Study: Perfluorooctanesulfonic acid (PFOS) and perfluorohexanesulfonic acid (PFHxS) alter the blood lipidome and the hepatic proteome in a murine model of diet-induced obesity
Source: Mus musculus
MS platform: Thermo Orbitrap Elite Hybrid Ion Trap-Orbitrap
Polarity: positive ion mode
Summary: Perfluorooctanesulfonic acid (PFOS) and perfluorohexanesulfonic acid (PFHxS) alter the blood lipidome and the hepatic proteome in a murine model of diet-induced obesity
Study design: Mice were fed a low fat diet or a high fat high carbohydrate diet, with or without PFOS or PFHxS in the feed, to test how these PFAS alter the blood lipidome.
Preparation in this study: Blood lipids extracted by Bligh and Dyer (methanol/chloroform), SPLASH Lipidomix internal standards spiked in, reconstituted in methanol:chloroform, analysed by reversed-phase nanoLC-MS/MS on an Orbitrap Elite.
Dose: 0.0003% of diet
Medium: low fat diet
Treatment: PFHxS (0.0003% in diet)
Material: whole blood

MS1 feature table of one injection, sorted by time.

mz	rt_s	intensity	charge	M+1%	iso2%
422.582	1531	9.8e2	-	-	-
430.888	1536	5.6e3	-	-	-
432.885	1536	5.2e3	-	-	-
428.891	1536	3.6e3	-	-	-
684.339	1536	2.4e3	2	48	-
434.882	1536	2.3e3	-	-	-
450.873	1536	9.4e2	-	-	-
522.812	1536	9.0e2	-	-	-
692.321	1536	7.8e2	-	-	-
681.861	1538	4.0e3	2	62	-
673.348	1538	3.8e3	2	76	-
690.374	1538	2.6e3	2	62	-
692.852	1538	2.4e3	2	80	-
703.843	1538	1.1e3	-	-	-
514.299	1538	1.0e3	-	-	-
431.092	1538	9.4e2	-	-	-
701.365	1539	1.4e3	2	66	-
655.800	1539	1.0e3	2	75	-
545.818	1539	6.8e2	-	-	-
664.313	1541	9.7e2	-	-	-
502.815	1543	8.2e2	-	-	-
675.304	1543	7.9e2	-	-	-
674.356	1545	2.3e3	2	66	-
647.287	1545	9.6e2	2	62	-
666.791	1545	9.0e2	2	95	-
683.818	1545	7.2e2	-	-	-
586.304	1545	6.9e2	-	-	-
666.373	1547	1.1e4	2	71	-
672.409	1547	7.7e3	2	63	-
674.887	1547	7.7e3	2	71	-
677.364	1547	3.8e3	2	71	-
686.295	1547	7.9e2	-	-	-
391.284	1549	1.3e3	-	-	-
437.257	1549	1.1e3	3	61	-
717.343	1549	7.5e2	-	-	-
737.881	1549	6.7e2	-	-	-
743.193	1549	6.4e2	-	-	-
695.361	1551	4.7e3	2	48	-
712.387	1551	1.8e3	2	72	-
614.179	1551	7.3e2	-	-	-
723.378	1552	1.1e3	-	-	-
703.874	1554	3.1e3	2	85	-
714.865	1554	1.7e3	2	71	-
706.352	1556	1.1e3	2	93	-
704.877	1556	9.0e2	-	-	-
715.868	1556	6.9e2	-	-	-
760.220	1556	6.7e2	-	-	-
691.313	1558	7.7e2	-	-	-
723.880	1558	6.8e2	-	-	-
678.315	1558	6.5e2	-	-	-
696.900	1560	4.8e3	1	30	-
699.378	1560	2.2e3	2	68	-
687.201	1560	6.9e2	-	-	-
680.292	1560	6.4e2	-	-	-
688.387	1562	6.4e3	2	63	-
694.422	1562	4.9e3	2	59	-
451.933	1562	1.6e3	3	78	-
516.314	1562	8.9e2	-	-	-
1008.794	1562	7.3e2	-	-	-
677.813	1563	1.1e3	1	44	-
524.827	1563	7.7e2	-	-	-
537.858	1563	6.3e2	-	-	-
697.402	1565	3.2e3	-	-	-
697.317	1565	1.2e3	2	54	-
688.804	1565	1.1e3	2	63	-
457.609	1565	1.1e3	-	-	-
669.300	1565	9.7e2	2	87	-
696.870	1565	7.6e2	-	-	-
443.141	1565	7.4e2	-	-	-
459.260	1565	6.9e2	3	99	-
454.867	1566	1.6e3	-	-	-
452.870	1566	1.3e3	-	-	-
705.831	1566	8.4e2	-	-	-
699.796	1566	8.3e2	-	-	-
431.892	1566	6.7e2	-	-	-
736.879	1568	1.3e3	2	84	-
717.374	1569	3.3e3	2	56	-
726.389	1569	1.4e3	2	56	-
686.327	1569	1.0e3	2	76	-
728.365	1569	8.7e2	-	-	-
745.392	1569	7.8e2	-	-	-
734.401	1571	1.7e3	2	62	-
716.435	1574	3.3e3	2	71	-
466.608	1574	2.6e3	3	49	-
699.409	1575	1.3e4	2	69	-
707.922	1575	9.0e3	2	72	-
718.913	1575	2.9e3	2	58	-
710.399	1575	2.9e3	2	81	-
473.935	1575	9.0e2	-	-	-
748.903	1575	7.2e2	-	-	-
673.412	1575	6.9e2	-	-	-
725.887	1578	1.8e3	-	-	-
472.284	1578	1.3e3	3	71	-
702.304	1578	6.6e2	-	-	-
465.143	1579	1.1e3	-	-	-
413.077	1579	1.0e3	-	-	-
479.611	1579	7.8e2	-	-	-
728.867	1579	7.5e2	-	-	-
546.840	1579	7.2e2	2	73	-
538.327	1579	6.6e2	-	-	-
432.885	1581	4.4e3	1	14	43
721.390	1581	1.3e3	2	60	-
689.159	1581	7.1e2	-	-	-
750.378	1581	6.8e2	-	-	-
739.387	1583	2.2e3	2	48	-
620.371	1583	1.5e3	2	44	-
691.313	1583	1.4e3	2	71	-
628.383	1583	1.3e3	-	-	-
758.891	1583	8.9e2	-	-	-
1053.774	1583	7.5e2	-	-	-
394.301	1583	6.4e2	-	-	-
430.888	1584	6.0e3	-	-	-
428.891	1584	3.3e3	-	-	-
708.340	1584	1.6e3	2	63	-
747.900	1584	1.4e3	2	68	-
721.422	1586	7.0e3	2	80	-
732.413	1586	1.7e3	2	72	-
738.449	1586	1.4e3	-	-	-
710.817	1586	1.1e3	-	-	-
729.935	1587	3.9e3	2	75	-
481.284	1587	1.9e3	3	83	-
740.926	1587	1.8e3	2	63	-
716.853	1587	1.0e3	-	-	-
486.959	1587	1.0e3	3	99	-
719.331	1587	1.0e3	1	55	-
730.321	1587	8.8e2	-	-	-
727.844	1587	7.2e2	-	-	-
699.826	1589	1.1e3	2	64	-
756.414	1589	1.0e3	2	84	-
488.611	1589	8.2e2	-	-	-
738.950	1591	1.1e3	-	-	-
715.368	1591	6.6e2	-	-	-
523.114	1592	8.5e2	-	-	-
761.400	1595	1.3e3	2	66	-
501.635	1595	6.9e2	3	113	-
525.288	1597	9.4e2	-	-	-
686.912	1597	7.5e2	-	-	-
453.344	1597	6.6e2	-	-	-
392.287	1597	6.4e2	-	-	-
751.948	1599	1.6e3	2	79	-
653.375	1599	1.2e3	-	-	-
762.939	1599	8.8e2	-	-	-
496.628	1599	8.1e2	-	-	-
743.853	1599	7.4e2	-	-	-
730.855	1599	7.2e2	-	-	-
754.426	1599	7.2e2	-	-	-
749.857	1599	6.9e2	2	60	-
743.435	1600	2.7e3	2	85	-
495.959	1600	1.2e3	-	-	-
713.326	1600	1.0e3	2	117	-
769.914	1600	9.2e2	2	120	-
778.427	1600	8.3e2	-	-	-
760.462	1602	7.6e2	2	82	-
738.866	1602	6.6e2	-	-	-
730.353	1603	9.7e2	-	-	-
721.840	1603	8.8e2	2	83	-
752.335	1603	7.0e2	-	-	-
690.375	1603	6.9e2	-	-	-
350.987	1603	6.3e2	-	-	-
496.294	1605	1.0e3	-	-	-
741.344	1605	7.7e2	2	82	-
430.888	1609	7.2e3	-	-	-
432.885	1609	6.6e3	-	-	-
428.891	1609	3.5e3	-	-	-
452.870	1609	2.0e3	-	-	-
454.867	1609	1.8e3	-	-	-
450.873	1609	1.3e3	-	-	-
732.831	1609	9.4e2	-	-	-
434.882	1610	2.7e3	-	-	-
503.286	1610	7.2e2	-	-	-
765.448	1611	1.7e3	2	64	-
721.391	1611	6.5e2	-	-	-
735.340	1614	8.4e2	-	-	-
773.961	1614	6.9e2	2	103	-
783.413	1614	6.7e2	2	95	-
760.879	1616	6.8e2	-	-	-
676.013	1617	8.3e2	-	-	-
1013.517	1619	1.0e3	2	86	-
743.853	1619	9.7e2	-	-	-
431.892	1621	9.1e2	-	-	-
763.357	1621	7.7e2	-	-	-
754.844	1624	7.9e2	2	100	-
525.310	1625	8.5e2	-	-	-
787.461	1627	7.0e2	-	-	-
360.032	1635	7.8e2	-	-	-
696.900	1637	8.1e2	-	-	-
974.814	1645	7.6e2	-	-	-
537.858	1645	6.4e2	-	-	-
1053.774	1648	6.5e2	-	-	-
685.845	1648	6.5e2	-	-	-
355.127	1649	7.5e2	-	-	-
431.092	1655	9.9e2	-	-	-
760.220	1655	7.1e2	-	-	-
523.278	1656	1.4e3	-	-	-
699.910	1658	7.6e2	-	-	-
522.114	1658	7.1e2	-	-	-
476.199	1666	7.1e2	-	-	-
351.178	1669	1.3e3	-	-	-
432.091	1671	2.8e3	-	-	-
656.385	1671	7.1e2	-	-	-
614.179	1672	7.7e2	-	-	-
389.251	1675	2.0e3	-	-	-
419.315	1677	9.0e2	-	-	-
616.140	1679	9.7e2	-	-	-
369.122	1679	7.3e2	-	-	-
459.172	1680	7.6e2	-	-	-
469.329	1680	6.4e2	-	-	-
415.052	1684	1.4e3	-	-	-
421.233	1684	6.4e2	-	-	-
617.137	1687	6.9e2	-	-	-
373.105	1691	7.9e2	-	-	-
430.888	1694	7.3e3	1	13	87
428.891	1694	3.8e3	-	-	-
452.870	1694	1.9e3	-	-	-
454.867	1694	1.4e3	-	-	-
436.880	1694	8.5e2	-	-	-
418.033	1697	7.7e2	-	-	-
434.882	1699	2.8e3	-	-	-
387.199	1702	1.2e3	-	-	-
374.097	1702	8.6e2	-	-	-
449.120	1702	7.4e2	-	-	-
974.814	1705	7.4e2	-	-	-
760.220	1716	8.5e2	-	-	-
570.340	1722	1.1e3	-	-	-
489.071	1722	7.8e2	-	-	-
431.225	1734	9.5e2	-	-	-
509.874	1734	6.7e2	-	-	-
464.150	1738	6.9e2	-	-	-
360.032	1742	6.7e2	-	-	-
428.891	1743	2.0e3	-	-	-
454.868	1743	1.4e3	-	-	-
670.174	1743	8.5e2	-	-	-
430.888	1746	3.9e3	1	15	-
523.114	1747	1.3e3	-	-	-
557.095	1747	6.7e2	-	-	-
367.173	1754	6.7e2	-	-	-
369.122	1754	6.6e2	-	-	-
392.288	1757	8.1e2	-	-	-
475.251	1759	1.0e3	-	-	-
585.279	1762	9.6e2	-	-	-
584.276	1767	1.9e3	-	-	-
606.258	1767	1.1e3	1	42	-
365.157	1768	7.0e2	-	-	-
607.210	1770	9.6e2	-	-	-
493.030	1771	7.7e2	-	-	-
696.025	1773	7.8e2	-	-	-
617.137	1773	7.2e2	-	-	-
564.140	1775	2.6e3	1	38	-
469.106	1776	7.8e2	-	-	-
743.193	1778	8.3e2	-	-	-
815.214	1779	7.9e2	-	-	-
519.277	1780	9.9e2	-	-	-
514.322	1780	9.9e2	-	-	-
617.137	1786	6.3e2	-	-	-
356.103	1794	9.5e2	-	-	-
563.304	1799	7.2e2	-	-	-
558.348	1800	1.2e3	-	-	-
361.139	1815	7.0e2	-	-	-
602.375	1817	9.9e2	-	-	-
607.330	1817	6.3e2	-	-	-
691.351	1818	7.0e2	-	-	-
686.396	1822	7.1e2	-	-	-
394.301	1830	1.2e3	-	-	-
392.288	1830	9.1e2	-	-	-
360.032	1830	8.3e2	-	-	-
463.146	1831	5.4e3	-	-	-
646.401	1831	1.7e3	-	-	-
447.293	1833	2.1e3	-	-	-
442.337	1833	9.0e2	-	-	-
651.356	1833	8.2e2	-	-	-
629.374	1833	6.7e2	-	-	-
730.422	1834	1.1e3	-	-	-
735.377	1834	8.6e2	-	-	-
713.396	1834	7.5e2	-	-	-
595.344	1834	6.4e2	-	-	-
425.311	1836	7.3e2	-	-	-
464.143	1843	4.6e3	-	-	-
545.079	1843	6.3e2	-	-	-
653.143	1845	8.9e2	-	-	-
471.307	1845	6.4e2	-	-	-
690.427	1847	1.8e3	-	-	-
431.092	1847	1.0e3	-	-	-
413.097	1847	9.6e2	-	-	-
673.401	1847	7.5e2	-	-	-
695.383	1847	6.9e2	-	-	-
430.888	1848	4.9e3	-	-	-
774.448	1848	1.1e3	-	-	-
454.867	1848	9.6e2	-	-	-
582.103	1850	6.6e2	-	-	-
760.220	1850	6.3e2	-	-	-
751.439	1855	1.1e3	-	-	-
818.474	1859	9.3e2	-	-	-
373.220	1861	1.2e3	-	-	-
596.132	1861	1.0e3	-	-	-
660.890	1861	7.7e2	-	-	-
654.125	1861	7.1e2	-	-	-
638.877	1861	7.1e2	-	-	-
618.340	1861	6.9e2	1	61	-
734.453	1862	1.4e3	1	47	-
413.077	1862	1.1e3	-	-	-
476.109	1864	1.0e3	-	-	-
689.158	1864	9.6e2	-	-	-
441.072	1865	4.6e3	1	30	-
481.064	1865	3.2e3	1	27	-
459.083	1865	2.9e3	1	26	-
630.364	1865	8.3e2	-	-	-
652.377	1872	1.2e3	2	49	-
465.143	1873	1.1e3	-	-	-
778.480	1873	7.4e2	-	-	-
691.417	1873	6.5e2	-	-	-
685.381	1877	8.5e2	-	-	-
917.799	1881	7.0e2	-	-	-
633.369	1881	6.8e2	-	-	-
674.390	1883	1.0e3	2	83	-
682.903	1883	9.8e2	2	68	-
430.888	1885	5.8e3	1	9	87
436.879	1885	7.4e2	-	-	-
428.891	1887	3.2e3	-	-	-
434.882	1887	2.1e3	-	-	-
454.867	1887	1.4e3	-	-	-
696.403	1887	1.3e3	2	65	-
452.870	1887	1.1e3	-	-	-
654.125	1887	8.1e2	-	-	-
704.917	1888	1.2e3	2	62	-
533.191	1888	1.0e3	-	-	-
432.071	1888	8.9e2	-	-	-
414.061	1890	4.4e3	1	29	-
454.053	1890	1.2e3	-	-	-
584.356	1890	9.3e2	-	-	-
713.431	1890	7.3e2	-	-	-
628.195	1893	3.2e3	-	-	-
630.193	1893	1.2e3	-	-	-
718.416	1893	1.0e3	2	90	-
815.214	1893	8.3e2	-	-	-
545.079	1893	7.5e2	-	-	-
549.022	1893	7.1e2	-	-	-
369.142	1895	6.3e2	-	-	-
726.930	1898	1.2e3	2	51	-
667.176	1904	4.1e3	1	54	-
758.222	1904	3.0e3	1	43	34
740.430	1904	1.2e3	2	51	-
670.174	1904	9.0e2	-	-	-
748.943	1904	7.2e2	2	93	-
464.150	1904	7.1e2	-	-	-
690.159	1904	7.1e2	-	-	-
367.173	1904	6.9e2	-	-	-
684.203	1905	9.0e3	1	49	35
651.145	1905	1.8e3	1	64	-
741.195	1905	1.6e3	1	70	-
601.189	1905	9.9e2	-	-	-
677.395	1906	7.9e2	2	53	-
552.272	1906	6.7e2	-	-	-
471.306	1908	2.2e3	1	26	-
762.443	1909	8.7e2	-	-	-
387.098	1909	8.5e2	-	-	-
443.141	1909	8.2e2	-	-	-
770.956	1913	6.5e2	-	-	-
471.183	1913	6.5e2	-	-	-
471.096	1916	8.6e2	-	-	-
724.955	1916	7.3e2	-	-	-
476.199	1916	7.1e2	-	-	-
493.030	1916	6.8e2	-	-	-
360.032	1917	7.8e2	-	-	-
365.157	1917	6.8e2	-	-	-
559.131	1919	8.7e3	-	-	-
628.195	1919	2.3e3	-	-	-
579.122	1919	2.2e3	-	-	-
419.316	1919	6.7e2	-	-	-
670.401	1923	6.6e2	-	-	-
653.124	1931	1.4e3	-	-	-
431.092	1931	1.2e3	-	-	-
624.236	1931	9.6e2	-	-	-
743.193	1931	6.4e2	-	-	-
591.348	1932	7.7e2	-	-	-
356.073	1933	1.8e3	-	-	-
664.198	1936	3.3e3	1	40	-
714.428	1936	7.8e2	-	-	-
395.204	1936	6.3e2	-	-	-
385.183	1939	7.8e2	-	-	-
630.406	1939	7.2e2	-	-	-
690.159	1941	6.6e2	-	-	-
635.374	1942	1.2e3	-	-	-
621.875	1942	9.5e2	2	59	-
613.361	1945	1.2e3	-	-	-
449.121	1948	9.0e2	-	-	-
763.408	1948	6.6e2	-	-	-
758.454	1951	8.6e2	1	60	-
571.322	1952	1.3e3	-	-	-
674.432	1952	7.5e2	-	-	-
646.365	1952	6.8e2	-	-	-
665.901	1954	1.7e3	-	-	-
643.888	1954	1.2e3	2	57	-
802.480	1955	1.0e3	-	-	-
723.415	1955	8.2e2	-	-	-
668.378	1955	7.5e2	-	-	-
635.876	1955	7.5e2	-	-	-
639.395	1955	7.3e2	-	-	-
604.354	1955	6.6e2	-	-	-
683.421	1956	1.5e3	-	-	-
687.914	1956	1.3e3	2	87	-
